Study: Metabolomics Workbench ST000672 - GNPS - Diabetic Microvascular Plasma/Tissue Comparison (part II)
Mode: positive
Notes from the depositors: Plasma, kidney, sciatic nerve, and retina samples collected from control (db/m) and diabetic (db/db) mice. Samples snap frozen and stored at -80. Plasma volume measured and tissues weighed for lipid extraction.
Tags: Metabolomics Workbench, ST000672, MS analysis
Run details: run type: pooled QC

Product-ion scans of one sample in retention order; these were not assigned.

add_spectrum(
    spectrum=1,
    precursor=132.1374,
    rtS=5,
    data=[(86.093,100),(58.064,15),(115.081,14),(90.089,8),(115.129,6),(100.108,6),(114.123,5)]
)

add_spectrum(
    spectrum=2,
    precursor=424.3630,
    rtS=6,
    data=[(239.149,100),(424.367,89),(407.328,48),(89.068,24),(133.087,19),(325.276,15),(364.027,13),(214.982,10),(151.094,9),(302.017,9),(215.997,6),(88.114,6)]
)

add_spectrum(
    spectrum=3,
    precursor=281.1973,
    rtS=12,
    data=[(98.971,100),(239.144,82),(160.990,79),(100.969,66),(158.990,48),(236.924,46),(159.026,35),(127.080,33),(161.030,32),(84.078,30),(180.106,29),(99.974,22),(221.085,19),(203.043,18),(150.023,18),(222.113,18),(222.149,16),(161.021,16)]
)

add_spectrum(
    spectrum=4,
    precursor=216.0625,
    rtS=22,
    data=[(216.061,100),(198.147,50),(180.137,21),(198.992,18),(135.115,11),(198.054,10),(152.144,10),(170.152,7),(135.081,7),(134.018,7),(198.171,7),(199.094,6),(199.154,6),(181.129,6),(198.089,5),(93.071,5),(199.135,4),(181.157,4)]
)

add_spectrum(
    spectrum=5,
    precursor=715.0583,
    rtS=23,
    data=[(654.855,100),(632.904,86),(654.919,55),(617.307,37),(645.348,36),(594.845,35),(697.371,30),(136.938,29),(654.339,29),(652.848,29),(592.823,28),(452.917,24),(698.342,23),(655.280,22),(469.105,22),(600.489,21),(576.936,20),(534.916,20)]
)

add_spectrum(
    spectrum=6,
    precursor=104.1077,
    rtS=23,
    data=[(104.104,100),(60.081,30),(58.065,21),(59.072,2)]
)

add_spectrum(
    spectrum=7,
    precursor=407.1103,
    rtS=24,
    data=[(407.111,100),(346.916,10),(324.944,4),(309.147,4),(107.079,2),(242.998,1),(144.925,1)]
)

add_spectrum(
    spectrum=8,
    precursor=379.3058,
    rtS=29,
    data=[(379.304,100),(214.955,45),(88.113,21),(258.949,20),(362.244,18),(334.226,11),(154.930,10),(296.179,8),(258.976,7),(172.944,6),(296.202,5),(256.964,5),(164.022,5),(196.944,4),(280.102,4),(256.999,4),(98.975,3),(277.210,2)]
)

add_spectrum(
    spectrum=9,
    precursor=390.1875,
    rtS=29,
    data=[(390.185,100),(355.250,71),(373.255,70),(105.074,30),(106.074,22),(102.126,12),(330.125,5)]
)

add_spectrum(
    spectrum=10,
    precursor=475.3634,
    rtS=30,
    data=[(475.364,100),(376.261,71),(88.113,8),(100.113,6)]
)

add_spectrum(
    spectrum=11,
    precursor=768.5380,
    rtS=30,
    data=[(376.260,100),(393.287,71),(768.538,20),(751.514,15)]
)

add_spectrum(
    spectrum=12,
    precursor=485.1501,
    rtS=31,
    data=[(485.147,100),(425.122,20),(365.095,9),(99.092,9),(245.047,7),(305.073,3),(124.991,3),(185.013,3),(425.142,3),(98.975,2),(58.069,2),(219.030,1)]
)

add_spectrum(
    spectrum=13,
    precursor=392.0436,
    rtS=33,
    data=[(376.256,100),(375.254,42),(149.031,28),(308.192,22),(374.250,20),(375.241,15),(85.025,7),(280.160,5),(102.127,5),(81.074,4),(171.124,4)]
)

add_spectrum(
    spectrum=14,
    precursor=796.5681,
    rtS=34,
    data=[(410.166,100),(421.317,94),(409.162,92),(376.258,43),(796.570,14)]
)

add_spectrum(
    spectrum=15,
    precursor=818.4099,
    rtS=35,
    data=[(415.212,100),(432.238,52),(818.411,46),(387.183,29),(404.207,19),(119.086,13),(281.136,6)]
)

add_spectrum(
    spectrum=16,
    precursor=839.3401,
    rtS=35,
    data=[(464.367,100),(463.364,87),(453.166,40),(425.132,12),(839.340,8)]
)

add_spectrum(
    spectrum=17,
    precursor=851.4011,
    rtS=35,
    data=[(476.367,100),(437.194,89),(475.364,79),(851.400,28),(376.258,8),(377.268,4)]
)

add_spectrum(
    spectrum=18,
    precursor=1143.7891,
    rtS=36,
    data=[(393.287,100),(768.536,86),(376.260,60),(751.511,35),(1143.785,18)]
)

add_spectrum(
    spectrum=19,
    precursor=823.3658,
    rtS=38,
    data=[(437.192,100),(823.366,29),(409.160,24)]
)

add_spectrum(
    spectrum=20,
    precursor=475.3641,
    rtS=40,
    data=[(475.366,100),(376.260,64),(100.113,5),(416.215,3)]
)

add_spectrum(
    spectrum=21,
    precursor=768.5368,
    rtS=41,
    data=[(376.260,100),(393.287,53),(768.536,19),(751.512,11)]
)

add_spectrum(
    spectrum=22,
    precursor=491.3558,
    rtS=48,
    data=[(491.361,100),(392.256,54),(308.198,19),(374.246,16),(431.229,5),(100.112,5),(351.128,4),(207.112,4),(337.266,2)]
)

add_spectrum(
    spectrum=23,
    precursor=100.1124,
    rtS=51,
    data=[(100.114,100),(55.058,98),(83.088,88),(53.045,5)]
)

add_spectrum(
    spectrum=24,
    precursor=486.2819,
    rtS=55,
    data=[(486.278,100),(100.115,14),(387.170,8),(363.297,5),(88.114,3),(387.209,2),(55.055,1)]
)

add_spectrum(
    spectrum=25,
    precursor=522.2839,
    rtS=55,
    data=[(505.219,100),(337.272,34),(385.170,31),(119.049,16),(265.107,15),(105.070,13),(88.114,9),(504.265,7)]
)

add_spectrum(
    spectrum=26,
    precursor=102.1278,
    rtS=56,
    data=[(102.129,100),(60.048,39),(60.084,24),(58.068,2)]
)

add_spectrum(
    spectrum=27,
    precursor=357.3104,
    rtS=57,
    data=[(357.315,100),(59.065,52),(88.112,17),(339.001,12),(324.182,12),(102.133,3),(340.352,3),(83.051,3),(237.007,3)]
)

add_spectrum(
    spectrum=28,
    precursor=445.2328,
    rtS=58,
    data=[(445.229,100),(59.064,22),(385.108,11),(333.108,8),(254.946,7),(102.131,4),(220.971,4),(428.297,3),(427.336,3)]
)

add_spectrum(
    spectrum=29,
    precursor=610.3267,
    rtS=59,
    data=[(610.328,100),(511.224,51),(393.146,11),(100.114,7),(281.054,2),(523.221,2),(511.267,2)]
)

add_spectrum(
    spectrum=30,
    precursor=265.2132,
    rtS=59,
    data=[(265.214,100),(159.117,33),(205.117,25),(247.128,24),(229.195,23),(149.027,14),(147.113,12),(247.243,12),(173.135,10),(145.066,9),(140.086,9),(223.068,7),(182.125,7),(180.074,7),(145.052,6),(84.001,5),(247.201,4),(107.082,3)]
)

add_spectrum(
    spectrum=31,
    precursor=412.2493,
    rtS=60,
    data=[(412.249,100),(100.112,55),(371.164,26),(339.225,10),(83.089,10),(371.184,8),(88.114,4),(377.325,3),(87.065,3)]
)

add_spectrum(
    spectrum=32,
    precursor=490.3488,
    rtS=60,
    data=[(490.350,100),(431.221,12),(429.171,6),(104.110,2),(431.238,2),(285.245,2),(104.106,1),(146.986,1),(85.042,1)]
)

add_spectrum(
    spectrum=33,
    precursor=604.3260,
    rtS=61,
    data=[(604.328,100),(587.201,69),(587.234,20),(469.112,17),(509.156,14),(100.111,14),(505.214,5),(377.327,5),(587.166,5),(569.371,3),(469.135,3),(505.242,3)]
)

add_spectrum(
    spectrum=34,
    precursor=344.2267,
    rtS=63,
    data=[(327.079,100),(327.012,41),(98.985,25),(251.000,22),(174.993,17),(344.230,17),(233.031,14),(327.200,10),(152.057,8),(153.066,8),(215.022,5),(303.165,4)]
)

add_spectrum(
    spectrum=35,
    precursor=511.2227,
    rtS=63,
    data=[(511.224,100),(393.142,23),(494.206,20),(494.224,11),(339.296,10),(433.193,9),(215.045,7),(119.084,6),(91.055,5),(433.170,4),(375.136,4),(275.067,3),(450.903,3),(416.165,1),(333.141,1)]
)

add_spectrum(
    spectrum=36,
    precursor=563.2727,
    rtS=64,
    data=[(458.202,100),(476.219,29),(457.224,12),(285.159,9),(59.061,9),(59.068,4)]
)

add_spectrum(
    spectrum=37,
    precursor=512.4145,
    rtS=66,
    data=[(512.412,100),(495.213,20),(327.206,17),(377.142,16),(495.236,12),(327.190,11),(340.288,9),(184.072,8),(133.084,7),(184.082,6),(177.113,6),(393.157,6),(221.142,3),(88.114,2),(89.057,2),(495.377,2),(495.405,2),(433.177,1)]
)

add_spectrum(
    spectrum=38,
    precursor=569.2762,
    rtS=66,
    data=[(569.279,100),(184.072,41),(185.073,16),(482.231,4),(481.221,4),(125.001,4),(274.274,3),(551.321,3),(59.062,3),(59.071,2),(339.295,2)]
)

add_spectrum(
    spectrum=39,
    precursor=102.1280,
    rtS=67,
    data=[(102.130,100),(60.047,50),(60.083,30)]
)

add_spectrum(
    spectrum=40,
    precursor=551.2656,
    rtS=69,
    data=[(551.268,100),(534.255,20),(59.064,13),(430.179,5),(413.331,4),(119.085,3),(413.316,1)]
)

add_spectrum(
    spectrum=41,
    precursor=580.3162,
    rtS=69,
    data=[(580.322,100),(88.113,18),(301.140,13),(302.140,10),(302.162,1)]
)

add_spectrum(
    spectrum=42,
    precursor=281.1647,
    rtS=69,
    data=[(151.027,100),(150.025,90),(281.168,74),(149.021,48),(263.237,22),(207.090,21),(122.037,11),(98.974,9),(239.149,8),(161.034,8),(159.035,6),(121.031,5),(222.127,5),(221.121,4),(206.087,4),(99.017,4)]
)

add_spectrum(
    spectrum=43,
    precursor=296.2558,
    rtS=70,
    data=[(149.023,100),(279.159,33),(205.086,14),(296.257,6)]
)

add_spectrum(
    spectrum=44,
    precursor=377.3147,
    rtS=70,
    data=[(256.964,100),(377.314,39),(304.225,9),(274.977,8),(317.026,5),(261.049,4)]
)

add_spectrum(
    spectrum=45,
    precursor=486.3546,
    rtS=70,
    data=[(486.352,100),(88.114,37),(399.261,8),(484.809,4),(399.249,4),(314.271,3),(100.109,3)]
)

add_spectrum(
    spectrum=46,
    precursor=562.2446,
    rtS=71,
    data=[(562.241,100),(457.201,86),(475.213,28),(532.233,14),(136.931,5),(321.201,4),(321.221,4)]
)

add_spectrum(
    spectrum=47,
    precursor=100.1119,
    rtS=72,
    data=[(55.058,100),(83.088,92),(100.115,86),(54.892,5)]
)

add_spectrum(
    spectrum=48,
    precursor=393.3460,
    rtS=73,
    data=[(376.259,100),(393.346,24),(320.257,6)]
)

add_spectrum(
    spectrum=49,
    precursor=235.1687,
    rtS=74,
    data=[(235.167,100),(179.108,24)]
)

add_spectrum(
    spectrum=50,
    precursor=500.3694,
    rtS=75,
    data=[(337.267,100),(457.233,80),(359.249,61),(374.977,33),(457.208,32),(102.130,19),(500.366,19),(374.957,17),(120.964,16),(164.006,16),(164.014,16),(439.225,9),(102.124,9)]
)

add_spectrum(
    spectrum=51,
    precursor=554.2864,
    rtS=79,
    data=[(554.289,100),(413.269,96)]
)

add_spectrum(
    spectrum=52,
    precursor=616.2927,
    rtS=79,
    data=[(616.301,100),(88.115,18),(557.156,15),(313.274,9),(599.298,4),(598.333,4),(272.263,3),(554.175,3),(497.133,3),(599.256,1),(556.262,1),(532.289,1),(532.312,1)]
)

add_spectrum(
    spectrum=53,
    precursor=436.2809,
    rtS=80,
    data=[(418.273,100),(419.242,44),(264.267,31),(155.007,24),(98.979,19),(419.273,11),(349.222,10),(282.273,9),(149.020,7)]
)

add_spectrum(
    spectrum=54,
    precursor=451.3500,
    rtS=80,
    data=[(451.351,100),(368.189,4),(88.115,4),(85.028,3)]
)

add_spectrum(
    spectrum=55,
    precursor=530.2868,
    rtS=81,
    data=[(389.273,100),(530.280,82),(389.298,49),(203.190,16),(157.050,9),(103.040,7),(358.292,7),(330.281,7),(387.302,5),(497.195,4)]
)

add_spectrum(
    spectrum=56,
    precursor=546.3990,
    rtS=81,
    data=[(546.395,100),(529.372,36),(529.196,13),(291.231,10),(184.074,8),(343.187,5),(403.230,5),(247.208,4),(339.289,4),(529.263,3),(459.239,3),(459.257,3),(441.243,3),(485.212,3),(528.326,3),(177.112,3),(487.216,2),(207.995,2)]
)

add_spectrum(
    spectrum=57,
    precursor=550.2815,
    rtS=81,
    data=[(533.248,100),(119.087,31),(387.290,24),(507.258,19),(387.299,18),(507.242,15),(533.264,13),(507.213,13),(533.286,9),(489.218,8),(409.268,6),(164.013,5),(119.048,4)]
)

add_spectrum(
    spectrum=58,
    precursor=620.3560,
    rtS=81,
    data=[(620.361,100),(603.409,31),(540.436,30),(540.461,29),(88.113,20),(516.243,13),(342.181,9),(562.239,3)]
)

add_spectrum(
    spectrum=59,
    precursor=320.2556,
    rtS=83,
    data=[(320.258,100),(200.059,11),(140.003,10),(88.110,10),(102.130,10),(102.126,4),(98.978,4),(303.200,4),(154.091,3)]
)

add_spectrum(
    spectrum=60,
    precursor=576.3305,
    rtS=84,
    data=[(576.329,100),(88.113,32),(496.421,22),(455.182,18),(516.238,13),(479.392,12),(455.202,8),(479.202,5),(516.263,3),(479.173,2),(221.140,2),(435.243,2),(518.315,2),(489.227,2),(363.171,1)]
)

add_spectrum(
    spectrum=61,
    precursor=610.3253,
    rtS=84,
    data=[(355.079,100),(400.988,64),(550.278,57),(88.115,34),(550.257,34),(184.069,26),(355.058,18),(281.044,16),(511.390,11),(489.198,11),(88.109,9)]
)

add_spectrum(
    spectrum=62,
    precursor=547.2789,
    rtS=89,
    data=[(547.279,100),(530.365,17),(530.389,11),(404.241,7),(292.229,6),(59.063,6),(403.223,5),(404.220,3),(383.145,3),(184.071,3),(147.078,3),(425.181,2),(185.092,2),(89.061,2),(133.082,2),(460.236,1)]
)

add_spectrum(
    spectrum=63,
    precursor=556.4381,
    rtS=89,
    data=[(556.436,100),(415.283,92),(371.227,28),(133.089,9),(216.060,8),(539.319,6),(498.340,4)]
)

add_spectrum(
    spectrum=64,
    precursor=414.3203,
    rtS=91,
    data=[(397.295,100),(88.112,99),(271.153,90),(102.127,18),(165.091,12),(353.943,10),(121.063,7),(89.062,7),(247.208,7),(177.110,5),(57.076,4)]
)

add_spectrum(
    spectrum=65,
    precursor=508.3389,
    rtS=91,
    data=[(508.335,100),(184.075,13),(336.327,6),(491.240,4),(104.108,3),(490.350,2),(167.988,2),(88.114,1),(491.220,1),(106.076,1)]
)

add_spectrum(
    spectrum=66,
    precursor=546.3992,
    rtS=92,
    data=[(546.393,100),(184.074,59),(529.368,43),(487.267,21),(459.240,18),(339.286,14),(466.408,13),(486.264,12),(528.355,12),(449.393,10),(529.192,10),(403.242,9),(121.067,9),(291.226,8),(449.373,8),(133.088,7),(207.999,7),(528.333,7)]
)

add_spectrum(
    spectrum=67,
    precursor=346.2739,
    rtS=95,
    data=[(346.274,100),(329.004,75),(98.986,27),(174.990,24),(252.996,21),(251.002,13),(176.986,10),(311.204,6),(329.087,6),(80.974,6),(98.999,6),(177.004,5),(331.166,4),(329.240,4),(181.119,4)]
)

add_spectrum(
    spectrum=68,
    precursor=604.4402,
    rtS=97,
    data=[(604.440,100),(519.325,27),(544.329,15),(587.420,14),(546.354,12),(460.253,11),(447.263,6),(569.337,5),(545.278,4),(507.443,4),(500.251,4),(104.104,3),(261.216,3),(339.290,3),(459.245,3),(305.247,3),(133.085,3),(543.199,3)]
)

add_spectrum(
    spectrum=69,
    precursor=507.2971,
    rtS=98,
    data=[(507.299,100),(496.354,23),(490.238,21),(457.212,19),(485.776,18),(339.290,18),(184.082,16),(496.334,12),(427.354,7),(321.217,6),(247.236,6),(485.762,5),(478.332,5),(457.188,5),(136.931,3),(104.107,1)]
)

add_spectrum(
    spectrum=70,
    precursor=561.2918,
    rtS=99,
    data=[(440.198,100),(501.250,71),(502.241,34),(59.065,28),(544.376,25),(439.184,22),(531.301,16),(501.272,12),(500.263,8),(162.960,7)]
)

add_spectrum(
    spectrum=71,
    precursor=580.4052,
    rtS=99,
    data=[(522.355,100),(184.073,31),(580.411,19),(457.205,7),(518.256,6),(504.344,5),(459.203,5)]
)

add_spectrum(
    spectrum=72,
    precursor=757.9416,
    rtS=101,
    data=[(496.341,100),(518.320,73),(757.931,72),(698.235,37),(502.292,36),(459.246,21),(602.183,21),(497.341,19),(184.069,15),(339.295,14),(544.322,12),(727.390,12),(502.344,11),(519.337,10),(698.294,10),(727.877,9),(741.404,8),(460.259,8)]
)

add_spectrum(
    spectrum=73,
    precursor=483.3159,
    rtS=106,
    data=[(483.315,100),(342.298,56),(340.290,26),(341.290,12),(465.318,12),(341.308,5),(309.288,4)]
)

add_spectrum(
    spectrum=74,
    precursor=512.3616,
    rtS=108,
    data=[(512.361,100),(184.073,25),(327.200,17),(185.077,14),(186.080,10),(495.390,6),(494.348,5),(133.084,4),(125.001,2),(480.344,2),(177.112,2),(369.290,2),(480.361,1),(104.109,1),(510.738,1),(258.111,1),(510.784,1)]
)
